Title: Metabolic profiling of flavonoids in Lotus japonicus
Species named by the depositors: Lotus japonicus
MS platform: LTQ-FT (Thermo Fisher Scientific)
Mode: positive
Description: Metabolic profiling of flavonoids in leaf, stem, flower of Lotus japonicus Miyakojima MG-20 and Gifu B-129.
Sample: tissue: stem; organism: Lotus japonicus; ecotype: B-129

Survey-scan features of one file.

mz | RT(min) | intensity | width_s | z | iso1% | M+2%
271.1878 | 47.18 | 3.2e4 | 20 | - | - | -
1080.5575 | 47.18 | 2.1e4 | 9 | 1 | 63 | 23
1146.5314 | 47.25 | 1.5e4 | 8 | 1 | 50 | 22
585.0849 | 47.25 | 1.4e4 | 10 | 1 | 29 | -
281.5517 | 47.26 | 1.0e4 | 10 | 2 | 24 | -
249.2058 | 47.28 | 2.0e4 | 29 | - | - | -
1024.3800 | 47.29 | 2.2e4 | 8 | 1 | 59 | 20
811.4472 | 47.29 | 1.3e4 | 8 | 1 | 48 | -
1091.3376 | 47.29 | 1.1e4 | 9 | 1 | 53 | -
1105.5414 | 47.31 | 3.6e4 | 9 | 1 | 66 | 19
1029.3353 | 47.31 | 1.1e4 | 9 | - | - | -
1127.5223 | 47.31 | 9.1e3 | 7 | 1 | 57 | -
235.1803 | 47.33 | 2.7e4 | 15 | 1 | 23 | -
782.3799 | 47.35 | 8.7e3 | 11 | - | - | -
1139.6488 | 47.35 | 8.7e3 | 8 | - | - | -
309.9975 | 47.39 | 1.9e4 | 10 | - | - | -
642.2243 | 47.39 | 1.4e4 | 10 | 1 | 31 | -
465.1754 | 47.39 | 1.1e4 | 12 | 1 | 29 | -
686.2651 | 47.41 | 1.3e4 | 9 | 1 | 34 | -
249.2058 | 47.43 | 2.4e4 | 14 | - | - | -
321.1199 | 47.43 | 9.3e3 | 9 | 2 | 38 | -
308.0005 | 47.48 | 2.1e4 | 20 | - | - | -
857.3430 | 47.48 | 1.5e4 | 10 | 1 | 63 | -
271.1878 | 47.53 | 3.6e4 | 23 | - | - | -
235.1803 | 47.53 | 3.0e4 | 15 | - | - | -
771.4003 | 47.53 | 1.1e4 | 10 | 1 | 40 | -
614.2804 | 47.54 | 1.0e4 | 9 | 1 | 40 | -
309.9975 | 47.58 | 2.0e4 | 9 | - | - | -
1011.3459 | 47.61 | 3.5e4 | 10 | 1 | 56 | 16
485.6778 | 47.61 | 1.2e4 | 9 | 2 | 50 | -
649.2866 | 47.61 | 9.9e3 | 11 | - | - | -
249.2058 | 47.63 | 2.0e4 | 6 | 1 | 17 | -
639.3372 | 47.64 | 1.6e4 | 9 | 1 | 42 | -
801.3900 | 47.66 | 1.3e4 | 8 | 1 | 43 | -
308.0004 | 47.69 | 1.8e4 | 4 | - | - | -
309.9974 | 47.71 | 2.0e4 | 5 | - | - | -
886.4633 | 47.71 | 9.7e3 | 14 | - | - | -
920.3908 | 47.71 | 8.6e3 | 11 | 1 | 43 | -
769.3848 | 47.75 | 1.1e4 | 18 | 1 | 37 | -
786.4113 | 47.75 | 1.0e4 | 17 | - | - | -
674.3380 | 47.78 | 1.6e4 | 11 | 1 | 33 | -
235.1803 | 47.79 | 2.6e4 | 13 | 1 | 20 | -
249.2059 | 47.79 | 1.9e4 | 25 | 1 | 17 | -
309.9975 | 47.79 | 1.8e4 | 8 | - | - | -
567.2223 | 47.84 | 1.8e4 | 11 | 1 | 30 | -
549.1237 | 47.84 | 1.3e4 | 10 | - | - | -
602.2594 | 47.86 | 2.5e4 | 10 | 1 | 32 | -
549.2118 | 47.86 | 2.5e4 | 11 | 1 | 37 | -
1191.4396 | 47.88 | 1.8e4 | 9 | 1 | 78 | 28
271.1877 | 47.89 | 3.2e4 | 4 | - | - | -
308.0005 | 47.89 | 2.1e4 | 11 | - | - | -
845.2833 | 47.89 | 2.0e4 | 10 | 1 | 39 | -
510.2544 | 47.93 | 2.8e4 | 9 | 1 | 23 | -
475.2173 | 47.95 | 2.1e4 | 8 | 1 | 27 | -
515.2097 | 47.95 | 1.6e4 | 10 | 1 | 25 | -
271.1878 | 47.98 | 3.3e4 | 8 | 1 | 17 | -
665.2814 | 47.98 | 1.3e4 | 14 | - | - | -
631.2761 | 48.00 | 1.1e4 | 8 | 1 | 30 | -
892.3801 | 48.00 | 8.6e3 | 10 | 1 | 45 | -
308.0005 | 48.03 | 2.2e4 | 22 | - | - | -
377.0413 | 48.03 | 1.0e4 | 62 | - | - | -
304.6408 | 48.05 | 1.0e4 | 138 | - | - | -
561.8393 | 48.08 | 1.8e4 | 304 | - | - | -
465.1754 | 48.10 | 3.3e4 | 10 | 1 | 23 | -
309.9975 | 48.10 | 2.2e4 | 14 | - | - | -
803.2879 | 48.13 | 1.1e4 | 10 | 1 | 52 | -
894.3383 | 48.15 | 1.3e4 | 12 | 1 | 42 | -
1006.3906 | 48.16 | 1.3e4 | 10 | 1 | 61 | -
971.3535 | 48.16 | 1.1e4 | 10 | 1 | 53 | -
1249.6197 | 48.21 | 2.9e4 | 10 | 1 | 64 | 26
309.9975 | 48.21 | 2.0e4 | 8 | 1 | 14 | 54
825.2597 | 48.25 | 2.6e4 | 8 | 1 | 41 | -
860.2965 | 48.25 | 1.7e4 | 10 | 1 | 49 | 12
905.4501 | 48.27 | 1.5e4 | 10 | 1 | 57 | -
663.3022 | 48.27 | 9.8e3 | 8 | 1 | 39 | -
455.3520 | 48.30 | 1.2e4 | 9 | 1 | 31 | -
845.2832 | 48.32 | 2.6e4 | 11 | 1 | 40 | 11
309.9975 | 48.33 | 1.8e4 | 7 | - | - | -
539.1158 | 48.33 | 9.3e3 | 9 | 1 | 24 | -
235.1803 | 48.37 | 2.8e4 | 24 | - | - | -
540.9466 | 48.38 | 1.3e4 | 69 | - | - | -
769.3847 | 48.40 | 2.1e4 | 10 | 1 | 49 | -
786.4113 | 48.40 | 9.5e3 | 7 | 1 | 37 | -
609.2303 | 48.43 | 1.3e4 | 7 | 1 | 29 | -
309.9975 | 48.45 | 1.9e4 | 10 | 1 | 17 | 33
973.4995 | 48.45 | 1.0e4 | 16 | - | - | -
405.2078 | 48.45 | 9.3e3 | 141 | - | - | -
631.2757 | 48.47 | 1.6e4 | 9 | 1 | 25 | -
249.2058 | 48.48 | 2.1e4 | 28 | - | - | -
1126.6860 | 48.48 | 1.5e4 | 288 | - | - | -
959.5200 | 48.53 | 3.3e4 | 10 | 1 | 50 | 17
1105.5774 | 48.53 | 1.2e4 | 9 | 1 | 55 | -
1075.5668 | 48.53 | 8.8e3 | 7 | 1 | 55 | -
1075.3428 | 48.60 | 1.2e4 | 7 | 1 | 55 | -
562.3411 | 48.65 | 1.2e4 | 207 | - | - | -
461.2380 | 48.65 | 9.7e3 | 9 | - | - | -
309.9975 | 48.67 | 2.3e4 | 12 | - | - | -
483.2199 | 48.67 | 2.2e4 | 10 | 1 | 18 | -
271.1878 | 48.70 | 3.5e4 | 43 | 1 | 14 | -
835.3148 | 48.70 | 1.0e4 | 11 | - | - | -
